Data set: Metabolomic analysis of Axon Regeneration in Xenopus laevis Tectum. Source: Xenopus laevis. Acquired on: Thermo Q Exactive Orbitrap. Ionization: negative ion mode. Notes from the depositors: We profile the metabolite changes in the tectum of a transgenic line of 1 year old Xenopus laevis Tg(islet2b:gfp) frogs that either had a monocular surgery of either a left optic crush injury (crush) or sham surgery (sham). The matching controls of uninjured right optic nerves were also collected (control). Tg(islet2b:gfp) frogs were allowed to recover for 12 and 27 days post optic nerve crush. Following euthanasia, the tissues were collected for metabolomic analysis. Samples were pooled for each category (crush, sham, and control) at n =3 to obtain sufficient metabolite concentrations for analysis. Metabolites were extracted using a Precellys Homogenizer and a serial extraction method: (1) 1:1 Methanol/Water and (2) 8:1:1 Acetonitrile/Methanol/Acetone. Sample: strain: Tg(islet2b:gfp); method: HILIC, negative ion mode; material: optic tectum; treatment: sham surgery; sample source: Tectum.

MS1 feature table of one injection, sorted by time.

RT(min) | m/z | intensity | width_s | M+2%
4.83 | 96.9590 | 8.9e3 | 6 | -
4.83 | 294.9825 | 8.5e3 | 20 | -
4.83 | 199.8343 | 8.2e3 | 8 | -
4.83 | 172.1112 | 6.8e3 | 8 | -
4.83 | 318.0876 | 6.2e3 | 13 | -
4.83 | 518.0748 | 5.6e3 | 14 | -
4.83 | 339.2002 | 4.2e3 | 18 | -
4.83 | 992.3853 | 4.0e3 | 9 | -
4.83 | 212.0682 | 3.9e3 | 9 | -
4.84 | 439.6849 | 6.6e4 | 6 | -
4.84 | 441.6819 | 6.5e4 | 6 | -
4.84 | 94.9240 | 5.1e4 | 3 | -
4.84 | 443.6789 | 4.2e4 | 4 | -
4.84 | 203.8442 | 4.1e4 | 5 | -
4.84 | 386.0751 | 2.8e4 | 17 | -
4.84 | 104.9528 | 2.7e4 | 4 | -
4.84 | 163.8463 | 2.5e4 | 4 | -
4.84 | 199.8103 | 1.9e4 | 5 | -
4.84 | 445.6761 | 1.6e4 | 5 | -
4.84 | 469.7132 | 1.5e4 | 8 | -
4.84 | 258.9162 | 1.2e4 | 6 | -
4.84 | 244.0959 | 8.1e3 | 7 | -
4.84 | 195.8373 | 7.1e3 | 7 | -
4.84 | 87.7269 | 6.4e3 | 5 | -
4.84 | 262.9763 | 5.9e3 | 12 | -
4.84 | 456.6741 | 4.5e3 | 4 | -
4.84 | 162.8186 | 4.2e3 | 8 | -
4.84 | 115.0027 | 3.1e3 | 7 | -
4.88 | 162.8423 | 1.3e4 | 5 | -
4.91 | 167.8359 | 6.7e3 | 8 | -
4.91 | 148.9513 | 4.9e3 | 8 | -
4.93 | 87.7328 | 4.2e3 | 8 | -
4.98 | 197.8037 | 6.7e4 | 10 | -
4.98 | 105.0182 | 6.0e4 | 6 | -
4.98 | 162.8357 | 3.7e4 | 5 | -
4.98 | 102.9557 | 2.7e4 | 7 | -
4.98 | 80.9736 | 1.9e4 | 7 | -
4.98 | 445.6759 | 1.6e4 | 6 | -
4.98 | 157.8716 | 1.4e4 | 14 | -
4.98 | 89.0232 | 6.1e3 | 5 | -
4.98 | 169.8330 | 4.5e3 | 17 | -
4.98 | 87.7316 | 4.0e3 | 12 | -
5.00 | 439.6848 | 6.5e4 | 5 | -
5.00 | 138.8592 | 6.1e4 | 9 | -
5.00 | 125.8993 | 6.1e4 | 5 | -
5.00 | 173.0845 | 4.9e4 | 10 | -
5.00 | 195.8154 | 4.8e4 | 5 | -
5.00 | 189.8576 | 4.3e4 | 12 | -
5.00 | 443.6789 | 4.3e4 | 5 | -
5.00 | 125.8981 | 4.0e4 | 5 | -
5.00 | 411.6535 | 3.4e4 | 5 | -
5.00 | 199.8100 | 3.1e4 | 5 | -
5.00 | 221.8004 | 2.9e4 | 10 | -
5.00 | 437.6878 | 2.8e4 | 5 | -
5.00 | 68.9945 | 2.5e4 | 15 | -
5.00 | 223.7985 | 2.2e4 | 12 | 66
5.00 | 467.7159 | 2.0e4 | 7 | -
5.00 | 471.7100 | 1.7e4 | 5 | -
5.00 | 128.9585 | 1.6e4 | 10 | -
5.00 | 156.0560 | 1.6e4 | 5 | -
5.00 | 409.6565 | 1.5e4 | 5 | -
5.00 | 215.1381 | 1.4e4 | 6 | -
5.00 | 418.6059 | 1.4e4 | 8 | -
5.00 | 130.0500 | 1.2e4 | 5 | -
5.00 | 132.8691 | 9.3e3 | 9 | -
5.00 | 267.8484 | 8.4e3 | 5 | -
5.00 | 110.9989 | 7.8e3 | 6 | -
5.00 | 452.6801 | 7.8e3 | 8 | -
5.00 | 219.0904 | 7.0e3 | 15 | -
5.00 | 191.8547 | 6.6e3 | 10 | -
5.00 | 438.2436 | 4.9e3 | 12 | -
5.00 | 87.7280 | 4.8e3 | 21 | -
5.00 | 239.7605 | 4.7e3 | 10 | -
5.00 | 447.6728 | 4.6e3 | 9 | -
5.00 | 141.8671 | 4.5e3 | 12 | -
5.00 | 129.0547 | 4.1e3 | 15 | -
5.00 | 131.9893 | 4.1e3 | 7 | -
5.00 | 117.0186 | 3.8e3 | 18 | -
5.00 | 121.0284 | 3.7e3 | 13 | -
5.00 | 180.9887 | 3.5e3 | 19 | -
5.02 | 187.8606 | 5.9e4 | 6 | -
5.02 | 259.8166 | 4.6e4 | 5 | -
5.02 | 199.7995 | 3.3e4 | 4 | -
5.02 | 160.8384 | 3.3e4 | 7 | -
5.02 | 469.7131 | 1.8e4 | 5 | -
5.02 | 197.8348 | 1.2e4 | 6 | -
5.02 | 197.7779 | 1.2e4 | 7 | -
5.02 | 503.7179 | 1.1e4 | 5 | -
5.02 | 195.7811 | 9.8e3 | 8 | -
5.02 | 197.8820 | 7.4e3 | 5 | -
5.02 | 87.7247 | 6.3e3 | 13 | -
5.02 | 425.2046 | 5.8e3 | 15 | -
5.02 | 91.0110 | 5.4e3 | 13 | -
5.02 | 162.8591 | 4.9e3 | 20 | -
5.02 | 505.7150 | 3.7e3 | 12 | -
5.04 | 157.8713 | 1.3e4 | 7 | -
5.04 | 152.8829 | 7.0e3 | 8 | -
5.04 | 218.8170 | 7.0e3 | 6 | -
5.04 | 789.5435 | 6.3e3 | 6 | -
5.04 | 87.7284 | 5.8e3 | 6 | -
